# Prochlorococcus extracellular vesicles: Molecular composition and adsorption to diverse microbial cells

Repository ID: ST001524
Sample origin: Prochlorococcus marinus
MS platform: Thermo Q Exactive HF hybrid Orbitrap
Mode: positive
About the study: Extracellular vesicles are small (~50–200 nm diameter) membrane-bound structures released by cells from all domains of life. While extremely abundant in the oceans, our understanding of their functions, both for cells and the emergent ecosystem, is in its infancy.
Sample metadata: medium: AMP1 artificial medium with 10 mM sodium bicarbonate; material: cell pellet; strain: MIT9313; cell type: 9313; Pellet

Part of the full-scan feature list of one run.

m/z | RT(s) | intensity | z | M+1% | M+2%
192.087 | 634 | 6.0e4 | - | - | -
178.072 | 635 | 1.8e5 | - | - | -
186.106 | 635 | 1.0e5 | - | - | -
130.061 | 637 | 1.1e5 | - | - | -
171.088 | 637 | 7.4e4 | - | - | -
198.124 | 638 | 8.5e4 | - | - | -
168.025 | 638 | 6.0e4 | - | - | -
140.045 | 639 | 1.4e5 | - | - | -
113.035 | 639 | 6.3e4 | - | - | -
88.051 | 639 | 2.9e5 | - | - | -
259.008 | 639 | 1.4e5 | - | - | -
385.129 | 639 | 1.1e5 | - | - | -
204.049 | 639 | 9.1e4 | - | - | -
393.155 | 639 | 6.0e4 | - | - | -
144.982 | 640 | 5.1e5 | - | - | -
263.074 | 640 | 1.7e5 | - | - | -
353.936 | 640 | 9.3e4 | - | - | -
151.087 | 640 | 8.2e4 | - | - | -
167.061 | 640 | 6.7e4 | - | - | -
155.118 | 640 | 6.0e4 | - | - | -
130.047 | 641 | 3.5e5 | - | - | -
180.062 | 641 | 2.7e5 | - | - | -
102.055 | 641 | 2.6e5 | - | - | -
221.088 | 641 | 1.7e5 | - | - | -
224.088 | 641 | 1.7e5 | - | - | -
183.064 | 641 | 6.7e4 | - | - | -
234.070 | 642 | 1.2e5 | - | - | -
235.081 | 642 | 7.8e4 | - | - | -
223.053 | 642 | 7.4e4 | - | - | -
184.108 | 642 | 7.4e4 | - | - | -
354.051 | 643 | 8.1e4 | - | - | -
127.062 | 644 | 1.8e5 | - | - | -
155.129 | 644 | 1.2e5 | - | - | -
302.065 | 645 | 8.9e4 | - | - | -
123.092 | 646 | 8.1e4 | - | - | -
155.982 | 647 | 6.8e4 | - | - | -
180.051 | 647 | 6.2e4 | - | - | -
439.995 | 648 | 7.2e4 | - | - | -
438.998 | 648 | 7.1e4 | - | - | -
226.103 | 648 | 6.9e4 | - | - | -
